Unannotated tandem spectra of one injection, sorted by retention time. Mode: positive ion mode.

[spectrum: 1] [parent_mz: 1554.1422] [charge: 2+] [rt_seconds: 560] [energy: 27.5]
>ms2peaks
780.555 = 999
806.570 = 965
597.488 = 919
784.589 = 901
623.504 = 895
502.331 = 753
721.481 = 743
747.493 = 695
807.573 = 599
781.558 = 599
598.492 = 507
758.567 = 456
722.487 = 442
624.508 = 401
770.573 = 395
575.503 = 342
785.594 = 300
601.522 = 277

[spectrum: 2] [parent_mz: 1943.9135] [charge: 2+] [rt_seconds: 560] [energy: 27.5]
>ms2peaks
780.554 = 999
597.488 = 762
806.569 = 635
721.481 = 610
623.503 = 525
747.496 = 437
781.557 = 345
807.573 = 226
598.491 = 209
722.483 = 163
575.504 = 161
624.506 = 161
748.503 = 119
601.523 = 97
1564.125 = 58
576.508 = 53
782.564 = 51
1538.117 = 43

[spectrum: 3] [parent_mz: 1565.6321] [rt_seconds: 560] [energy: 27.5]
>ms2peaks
184.074 = 999
146.982 = 531
623.503 = 378
597.487 = 371
624.507 = 283
598.491 = 264
721.480 = 155
747.495 = 152
806.569 = 149
722.483 = 149
780.553 = 147
748.500 = 139
781.558 = 124
807.573 = 118
575.506 = 96
198.090 = 93
601.520 = 83
576.510 = 61

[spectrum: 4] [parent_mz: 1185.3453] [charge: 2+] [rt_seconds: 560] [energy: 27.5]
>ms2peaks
623.503 = 999
806.568 = 643
747.497 = 567
597.487 = 483
780.555 = 336
721.480 = 311
624.505 = 259
601.520 = 213
748.497 = 199
807.575 = 192
781.561 = 120
598.491 = 98
722.485 = 97
575.503 = 95
198.089 = 53
465.242 = 51
602.524 = 42
184.073 = 35

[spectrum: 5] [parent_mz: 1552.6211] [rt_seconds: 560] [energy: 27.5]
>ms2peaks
184.074 = 999
597.488 = 266
146.982 = 252
598.492 = 151
721.482 = 129
780.552 = 122
185.078 = 100
623.508 = 96
722.482 = 79
781.561 = 75
624.510 = 63
747.494 = 49
575.506 = 48
198.089 = 42
125.000 = 37
576.511 = 35
806.573 = 32
748.499 = 28

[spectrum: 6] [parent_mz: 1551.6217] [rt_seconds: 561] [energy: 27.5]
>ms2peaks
184.074 = 999
597.487 = 189
146.982 = 137
780.557 = 99
721.480 = 95
185.077 = 70
575.505 = 68
623.502 = 58
598.493 = 52
806.574 = 32
125.000 = 31
747.498 = 28
722.489 = 27
198.090 = 26
785.598 = 23
784.591 = 22
781.562 = 20

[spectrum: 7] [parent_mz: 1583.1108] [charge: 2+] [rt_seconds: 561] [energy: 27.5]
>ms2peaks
502.330 = 999
1190.829 = 751
1583.096 = 519
504.347 = 507
1191.345 = 410
503.331 = 283
838.511 = 271
1190.327 = 261
1203.837 = 241
623.502 = 157
478.332 = 155
601.521 = 147
806.570 = 138
505.351 = 129
680.245 = 116
1204.355 = 112
758.571 = 106
597.493 = 105

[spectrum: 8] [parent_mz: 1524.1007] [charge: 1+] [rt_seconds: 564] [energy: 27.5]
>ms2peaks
184.074 = 999
185.077 = 51
125.000 = 31

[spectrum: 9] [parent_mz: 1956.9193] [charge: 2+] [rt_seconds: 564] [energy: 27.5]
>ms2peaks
806.570 = 999
623.503 = 904
780.555 = 787
747.497 = 620
597.487 = 563
721.480 = 445
807.574 = 375
781.559 = 261
624.507 = 231
748.498 = 231
601.525 = 163
598.491 = 158
722.480 = 151
575.503 = 117
1564.122 = 92
621.488 = 57
804.561 = 55
465.241 = 54

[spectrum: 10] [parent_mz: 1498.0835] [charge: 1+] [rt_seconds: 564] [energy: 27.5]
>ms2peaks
184.074 = 999
185.077 = 50
125.000 = 30

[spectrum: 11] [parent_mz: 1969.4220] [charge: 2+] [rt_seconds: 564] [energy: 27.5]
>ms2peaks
806.570 = 999
623.503 = 807
747.495 = 663
780.553 = 490
597.488 = 333
807.571 = 278
721.481 = 230
624.507 = 194
601.521 = 177
748.502 = 176
781.561 = 152
598.497 = 122
621.490 = 87
804.556 = 87
647.504 = 83
722.483 = 78
830.572 = 73
575.506 = 72

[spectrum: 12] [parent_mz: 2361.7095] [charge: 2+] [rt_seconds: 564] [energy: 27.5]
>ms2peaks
806.570 = 999
623.504 = 665
780.553 = 560
747.498 = 480
807.571 = 427
624.503 = 356
721.478 = 258
597.489 = 221
748.503 = 220
601.521 = 164
722.489 = 164
781.558 = 144
3967.566 = 99
3233.257 = 98
2663.884 = 93
1942.934 = 92
3209.914 = 91
1565.125 = 91

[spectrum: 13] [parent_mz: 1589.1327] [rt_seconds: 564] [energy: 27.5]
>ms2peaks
146.982 = 999
623.502 = 748
184.074 = 552
597.490 = 542
747.495 = 500
647.503 = 353
624.507 = 332
806.574 = 310
621.487 = 289
648.506 = 280
601.527 = 254
748.502 = 240
622.491 = 239
598.493 = 216
722.484 = 197
575.516 = 182
745.486 = 163
1168.200 = 143

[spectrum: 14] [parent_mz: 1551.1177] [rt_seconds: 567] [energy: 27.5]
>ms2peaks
184.074 = 999
185.078 = 50
146.982 = 48
597.490 = 34
721.482 = 33
780.562 = 30
125.000 = 26
784.595 = 24

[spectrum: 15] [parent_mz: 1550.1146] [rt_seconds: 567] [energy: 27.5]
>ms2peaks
184.074 = 999
784.591 = 37
125.000 = 26

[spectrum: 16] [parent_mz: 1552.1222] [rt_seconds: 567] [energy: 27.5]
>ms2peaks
184.074 = 999
597.488 = 171
146.982 = 141
185.077 = 108
623.508 = 74
721.482 = 73
780.557 = 71
598.488 = 64
125.000 = 41
575.506 = 41
781.561 = 37
624.509 = 36
806.569 = 28
722.480 = 25
785.597 = 25
198.089 = 22
186.078 = 22
747.492 = 21

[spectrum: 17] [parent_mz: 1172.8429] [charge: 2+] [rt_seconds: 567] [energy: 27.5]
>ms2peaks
597.488 = 999
780.555 = 733
721.479 = 693
623.503 = 569
747.493 = 381
806.569 = 375
598.489 = 306
575.506 = 259
781.552 = 254
722.481 = 165
624.505 = 158
807.578 = 143
601.523 = 130
748.506 = 101
465.241 = 97
1192.950 = 53
2088.651 = 52
1530.198 = 48

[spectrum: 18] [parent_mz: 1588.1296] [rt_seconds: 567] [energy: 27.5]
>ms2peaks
146.982 = 999
623.504 = 879
184.074 = 863
647.501 = 787
597.484 = 747
621.487 = 710
747.503 = 427
745.483 = 392
721.481 = 347
780.561 = 321
806.567 = 281
804.566 = 189
771.504 = 152
625.518 = 147
575.504 = 135
279.839 = 118
198.090 = 111
409.479 = 106

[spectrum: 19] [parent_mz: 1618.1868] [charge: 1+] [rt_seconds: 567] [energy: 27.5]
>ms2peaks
184.074 = 999
597.487 = 138
146.982 = 132
623.505 = 79
598.495 = 65
806.587 = 55
575.505 = 48
781.559 = 41
185.077 = 40
722.484 = 38
780.556 = 35
1249.111 = 31
807.587 = 28
464.072 = 27
125.000 = 26
198.089 = 26
218.872 = 20

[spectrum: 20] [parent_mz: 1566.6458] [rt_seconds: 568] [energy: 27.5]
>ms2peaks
184.074 = 999
146.982 = 126
598.491 = 70
623.504 = 67
624.506 = 57
597.488 = 53
625.511 = 32
125.000 = 30
721.482 = 30
780.553 = 30
722.487 = 30
748.505 = 30
198.090 = 26
747.497 = 25
808.579 = 23
575.507 = 22
806.568 = 22
782.561 = 22

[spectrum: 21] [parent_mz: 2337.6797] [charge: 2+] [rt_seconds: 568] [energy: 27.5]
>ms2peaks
780.557 = 999
597.489 = 795
721.479 = 700
806.577 = 685
623.507 = 554
747.502 = 521
781.562 = 410
807.573 = 327
624.510 = 314
598.492 = 273
1598.613 = 263
782.567 = 237
3086.629 = 230
2404.073 = 206
1598.167 = 206
722.488 = 201
808.587 = 189
748.500 = 183

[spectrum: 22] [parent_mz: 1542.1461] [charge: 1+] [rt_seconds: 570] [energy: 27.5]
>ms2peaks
184.074 = 999
125.000 = 26

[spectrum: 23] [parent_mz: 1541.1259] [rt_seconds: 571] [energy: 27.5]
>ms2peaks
184.074 = 999
185.077 = 85
146.982 = 77
125.000 = 30
186.078 = 25
198.089 = 25
716.516 = 24
592.529 = 24

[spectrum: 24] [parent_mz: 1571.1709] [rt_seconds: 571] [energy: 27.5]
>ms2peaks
184.074 = 999
185.078 = 160
146.982 = 65
125.000 = 43
592.529 = 43
775.603 = 42
198.089 = 38
186.078 = 35
647.505 = 30
635.505 = 30
716.520 = 29
721.478 = 23

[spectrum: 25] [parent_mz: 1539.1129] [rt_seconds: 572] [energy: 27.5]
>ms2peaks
184.074 = 999
185.077 = 101
125.000 = 40

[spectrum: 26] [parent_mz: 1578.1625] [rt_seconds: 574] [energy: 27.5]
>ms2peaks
184.074 = 999
185.078 = 96
623.500 = 46
146.982 = 43
647.504 = 37
478.331 = 33
198.089 = 33
125.000 = 32
186.078 = 29
747.505 = 22

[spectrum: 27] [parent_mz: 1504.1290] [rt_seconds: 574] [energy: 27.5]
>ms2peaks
184.074 = 999
185.076 = 22

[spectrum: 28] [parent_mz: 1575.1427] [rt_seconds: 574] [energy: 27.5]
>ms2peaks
184.074 = 999
146.983 = 130
623.503 = 75
185.077 = 66
647.508 = 62
1159.628 = 39
125.000 = 37
747.497 = 35
1564.482 = 35
592.536 = 35
198.089 = 35
511.389 = 34
920.831 = 32
429.359 = 30
665.673 = 28
287.354 = 27
305.311 = 25
262.194 = 24

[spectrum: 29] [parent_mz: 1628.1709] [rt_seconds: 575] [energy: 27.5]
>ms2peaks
184.074 = 999
647.504 = 86
146.982 = 74
185.077 = 69
198.090 = 51
648.506 = 47
451.149 = 44
1317.324 = 44
632.037 = 44
332.238 = 36
354.277 = 36
504.345 = 33
308.687 = 27
301.113 = 27
163.292 = 24

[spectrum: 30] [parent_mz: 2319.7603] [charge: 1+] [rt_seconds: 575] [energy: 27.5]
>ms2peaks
184.074 = 999
1298.570 = 100
1243.051 = 96
1920.697 = 94
987.977 = 88
624.516 = 85
652.351 = 70
334.650 = 70
581.750 = 68
434.693 = 65
299.720 = 60
189.905 = 59
217.890 = 55

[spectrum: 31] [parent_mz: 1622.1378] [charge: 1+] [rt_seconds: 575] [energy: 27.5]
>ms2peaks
184.074 = 999
185.077 = 122
186.078 = 54
875.769 = 41
125.000 = 37
764.490 = 36
588.949 = 32
146.983 = 27
329.013 = 26
118.134 = 21
123.641 = 20

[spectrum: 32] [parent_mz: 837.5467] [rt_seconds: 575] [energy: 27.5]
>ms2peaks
184.074 = 999
185.078 = 321
186.078 = 178
91.954 = 84
91.948 = 55
86.097 = 53
187.082 = 26

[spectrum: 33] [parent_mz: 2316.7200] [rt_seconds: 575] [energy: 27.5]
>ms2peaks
184.074 = 999
753.618 = 114
1405.129 = 107
869.834 = 101
515.336 = 96
928.010 = 89
449.794 = 82
185.077 = 81
401.715 = 80

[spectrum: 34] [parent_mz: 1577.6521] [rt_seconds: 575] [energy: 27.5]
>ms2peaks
184.074 = 999
185.078 = 67
198.089 = 28
125.000 = 25

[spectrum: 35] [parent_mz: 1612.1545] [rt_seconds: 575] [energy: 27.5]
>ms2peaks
184.074 = 999
647.506 = 289
146.981 = 185
648.510 = 173
397.471 = 159
418.705 = 156
337.868 = 141
126.711 = 80
118.989 = 68

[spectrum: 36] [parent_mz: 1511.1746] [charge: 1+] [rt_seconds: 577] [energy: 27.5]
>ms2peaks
184.074 = 999
125.000 = 28
758.571 = 23
753.615 = 21

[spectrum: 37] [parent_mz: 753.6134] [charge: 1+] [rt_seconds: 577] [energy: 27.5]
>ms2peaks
184.074 = 999
86.097 = 35

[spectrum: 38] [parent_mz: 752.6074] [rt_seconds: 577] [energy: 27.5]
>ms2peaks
184.074 = 999
86.097 = 35

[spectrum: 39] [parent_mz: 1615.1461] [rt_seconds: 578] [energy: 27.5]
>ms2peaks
184.074 = 999
647.502 = 271
648.505 = 191
623.509 = 178
146.982 = 149
747.507 = 97
624.513 = 89
772.508 = 84
748.505 = 74
806.577 = 74
830.582 = 56
771.502 = 56
808.592 = 54
125.000 = 37
180.512 = 34
299.459 = 34
128.829 = 29
145.906 = 28

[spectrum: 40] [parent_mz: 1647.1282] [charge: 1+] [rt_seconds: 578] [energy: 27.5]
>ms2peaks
184.074 = 999
185.077 = 111
125.000 = 37
186.079 = 26

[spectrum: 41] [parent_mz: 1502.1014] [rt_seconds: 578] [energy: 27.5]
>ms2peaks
184.074 = 999
185.077 = 121
125.000 = 44

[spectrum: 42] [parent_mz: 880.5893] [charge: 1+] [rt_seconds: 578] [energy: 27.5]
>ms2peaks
91.951 = 999
401.974 = 239
100.117 = 208
165.815 = 207
118.947 = 205
152.853 = 204
169.152 = 204

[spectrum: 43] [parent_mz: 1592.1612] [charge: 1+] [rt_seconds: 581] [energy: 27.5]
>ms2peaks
184.074 = 999
125.000 = 28
808.589 = 23

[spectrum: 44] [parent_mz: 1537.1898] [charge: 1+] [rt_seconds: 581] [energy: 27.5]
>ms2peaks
184.074 = 999
125.000 = 33
753.618 = 22

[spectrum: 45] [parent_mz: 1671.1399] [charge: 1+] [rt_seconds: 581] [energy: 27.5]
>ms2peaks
184.074 = 999
125.000 = 34
784.588 = 33

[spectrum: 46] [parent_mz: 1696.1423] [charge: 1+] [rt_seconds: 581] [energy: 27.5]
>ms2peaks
184.074 = 999
185.077 = 41
125.000 = 37
808.589 = 23

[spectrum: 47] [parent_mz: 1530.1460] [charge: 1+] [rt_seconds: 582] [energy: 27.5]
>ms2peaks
184.074 = 999
125.000 = 30
784.587 = 21

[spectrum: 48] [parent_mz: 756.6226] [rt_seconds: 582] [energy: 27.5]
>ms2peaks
184.074 = 999
185.078 = 325
186.079 = 248
86.097 = 40
187.082 = 33

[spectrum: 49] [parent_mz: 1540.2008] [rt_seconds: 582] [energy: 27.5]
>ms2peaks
184.074 = 999
185.077 = 152
186.079 = 52
125.000 = 39

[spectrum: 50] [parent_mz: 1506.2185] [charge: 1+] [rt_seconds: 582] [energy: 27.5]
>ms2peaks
184.074 = 999
753.616 = 44
125.000 = 29
185.077 = 26

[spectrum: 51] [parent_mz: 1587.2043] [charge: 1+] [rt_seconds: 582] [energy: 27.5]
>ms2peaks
184.074 = 999
834.602 = 28
753.616 = 22
125.000 = 21

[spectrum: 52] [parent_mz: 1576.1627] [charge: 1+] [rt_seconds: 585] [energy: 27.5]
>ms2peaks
184.074 = 999
125.000 = 24

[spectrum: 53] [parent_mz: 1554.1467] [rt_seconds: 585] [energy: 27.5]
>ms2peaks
184.074 = 999
125.000 = 32
185.077 = 26
746.571 = 25
623.504 = 21
808.590 = 20

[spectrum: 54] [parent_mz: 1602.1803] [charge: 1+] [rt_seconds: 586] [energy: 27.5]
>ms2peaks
184.074 = 999
185.077 = 36
125.000 = 26
198.089 = 20

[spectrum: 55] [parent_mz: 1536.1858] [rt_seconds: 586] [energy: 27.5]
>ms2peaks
184.074 = 999
125.000 = 35
185.077 = 28

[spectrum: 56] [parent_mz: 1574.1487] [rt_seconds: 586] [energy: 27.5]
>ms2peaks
184.074 = 999
125.000 = 32
808.587 = 27
1099.498 = 23
766.760 = 23
428.889 = 20

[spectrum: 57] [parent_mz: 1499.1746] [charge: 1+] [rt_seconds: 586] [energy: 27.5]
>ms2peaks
184.074 = 999
753.614 = 32
125.001 = 30
1052.658 = 21
416.477 = 21

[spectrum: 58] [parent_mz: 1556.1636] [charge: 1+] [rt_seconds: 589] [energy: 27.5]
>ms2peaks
184.074 = 999
125.000 = 24
198.090 = 20

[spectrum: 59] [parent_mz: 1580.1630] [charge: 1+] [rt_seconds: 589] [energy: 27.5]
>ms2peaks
184.074 = 999
125.000 = 32
198.090 = 26
146.982 = 25
747.506 = 22

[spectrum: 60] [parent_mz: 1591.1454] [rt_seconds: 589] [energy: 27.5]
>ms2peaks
623.503 = 999
184.074 = 913
146.982 = 600
624.506 = 595
747.494 = 412
806.567 = 349
807.573 = 268
748.500 = 264
601.523 = 173
198.090 = 122
649.523 = 121
602.527 = 116
597.488 = 90
598.493 = 68
650.519 = 59
1321.306 = 54
185.077 = 41
147.985 = 34

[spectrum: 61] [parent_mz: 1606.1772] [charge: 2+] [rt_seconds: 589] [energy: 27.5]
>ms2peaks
810.603 = 999
796.589 = 842
806.573 = 708
623.505 = 676
834.609 = 604
1606.169 = 556
772.584 = 551
832.588 = 386
747.500 = 379
649.516 = 372
528.347 = 371
807.580 = 330
784.590 = 330
773.518 = 328
2060.945 = 327
988.095 = 326
3030.721 = 312
774.520 = 295

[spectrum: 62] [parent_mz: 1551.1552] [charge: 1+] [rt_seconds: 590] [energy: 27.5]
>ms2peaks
184.074 = 999
185.077 = 54
125.000 = 25
1204.475 = 20

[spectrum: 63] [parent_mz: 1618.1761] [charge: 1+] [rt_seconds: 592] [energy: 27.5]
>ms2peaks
184.074 = 999
146.982 = 46
623.502 = 35
650.523 = 29
125.000 = 27
624.505 = 27
649.519 = 27
198.089 = 22

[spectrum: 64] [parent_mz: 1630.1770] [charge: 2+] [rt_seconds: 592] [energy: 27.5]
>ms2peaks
623.504 = 999
806.573 = 761
747.491 = 752
649.520 = 724
833.584 = 699
832.586 = 657
624.507 = 641
773.514 = 622
673.523 = 618
650.524 = 565
774.518 = 463
834.609 = 412
807.571 = 411
601.520 = 332
636.508 = 322
1994.009 = 296
748.506 = 285
760.515 = 265

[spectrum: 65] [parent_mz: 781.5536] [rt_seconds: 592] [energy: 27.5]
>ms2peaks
146.982 = 999
184.074 = 833
598.491 = 503
86.097 = 374
576.508 = 207
722.482 = 98
781.544 = 75
185.078 = 65
147.986 = 60
91.948 = 58
597.487 = 57
91.954 = 52
109.102 = 34
212.116 = 33
175.023 = 32
95.086 = 28
179.929 = 27
72.964 = 26

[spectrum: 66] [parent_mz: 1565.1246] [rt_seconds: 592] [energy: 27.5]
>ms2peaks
184.074 = 999
146.982 = 203
623.501 = 176
597.491 = 111
185.078 = 100
624.513 = 83
598.499 = 80
747.502 = 72
721.482 = 71
722.488 = 69
806.577 = 64
780.553 = 61
781.556 = 60
807.575 = 59
575.512 = 47
198.090 = 44
748.511 = 43
1214.643 = 40

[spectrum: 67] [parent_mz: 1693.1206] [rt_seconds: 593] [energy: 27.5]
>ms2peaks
623.503 = 999
146.982 = 438
806.568 = 360
184.074 = 349
747.498 = 334
1609.436 = 141
701.982 = 140
616.897 = 132
601.517 = 122
624.510 = 121
673.526 = 121
449.322 = 107
262.235 = 101
376.350 = 100
296.929 = 97
229.694 = 82
156.078 = 78
174.947 = 78

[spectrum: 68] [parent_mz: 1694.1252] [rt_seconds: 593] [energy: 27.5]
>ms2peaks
623.502 = 999
146.982 = 485
624.506 = 447
184.074 = 374
747.503 = 257
806.570 = 224
807.575 = 197
748.505 = 167
1432.072 = 153
813.437 = 128
647.508 = 124
570.677 = 106
532.221 = 97
326.300 = 93
210.801 = 82
155.398 = 67
141.912 = 63
163.726 = 60

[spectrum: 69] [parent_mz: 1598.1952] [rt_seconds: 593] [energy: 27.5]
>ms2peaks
184.074 = 999
185.077 = 170
146.982 = 115
623.506 = 103
649.522 = 95
747.499 = 59
624.507 = 49
807.581 = 40
198.089 = 38
611.505 = 35
125.000 = 35
755.508 = 35
186.078 = 35
1496.151 = 34
1224.213 = 34
556.559 = 32
800.216 = 31
748.499 = 29

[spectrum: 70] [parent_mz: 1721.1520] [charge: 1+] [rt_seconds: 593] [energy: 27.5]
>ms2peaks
184.074 = 999
737.321 = 122
1115.189 = 113
1076.742 = 112
650.525 = 108
237.688 = 106
363.048 = 101
146.982 = 95
280.358 = 92
207.000 = 74
172.654 = 64
145.961 = 60
144.876 = 58
129.161 = 54
130.179 = 51

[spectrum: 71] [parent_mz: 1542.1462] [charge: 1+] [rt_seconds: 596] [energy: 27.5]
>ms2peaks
184.074 = 999
125.000 = 35
784.584 = 22
198.090 = 21

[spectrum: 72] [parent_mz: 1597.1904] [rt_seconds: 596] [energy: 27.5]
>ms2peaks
184.074 = 999
185.078 = 143
623.507 = 47
186.079 = 35
146.982 = 33
125.000 = 31
198.090 = 24

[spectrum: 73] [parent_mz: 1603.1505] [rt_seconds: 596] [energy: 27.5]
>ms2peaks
184.074 = 999
623.502 = 831
146.982 = 599
624.506 = 389
635.502 = 330
806.567 = 329
747.495 = 326
636.508 = 195
649.515 = 159
748.497 = 157
760.500 = 114
832.588 = 114
807.581 = 107
818.570 = 105
819.575 = 101
647.505 = 98
1387.367 = 95
773.510 = 90

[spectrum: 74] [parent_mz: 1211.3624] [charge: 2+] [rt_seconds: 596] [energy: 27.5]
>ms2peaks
623.503 = 999
747.497 = 608
806.570 = 533
649.518 = 516
624.505 = 344
773.510 = 325
832.585 = 280
807.572 = 252
748.499 = 145
601.522 = 127
627.540 = 100
650.519 = 87
774.514 = 82
648.511 = 62
1585.508 = 60
198.090 = 52
234.199 = 43
374.799 = 41

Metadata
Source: Mus musculus
MS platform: Thermo Q Exactive Orbitrap
Medium: linoleic acid-enriched diet
Treatment: vehicle
Material: blood plasma
This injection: chromatography: Reversed phase; Thermo Acclaim C30 (150 x 2.1mm,3um); diet: LA; sample source: Plasma
Dataset: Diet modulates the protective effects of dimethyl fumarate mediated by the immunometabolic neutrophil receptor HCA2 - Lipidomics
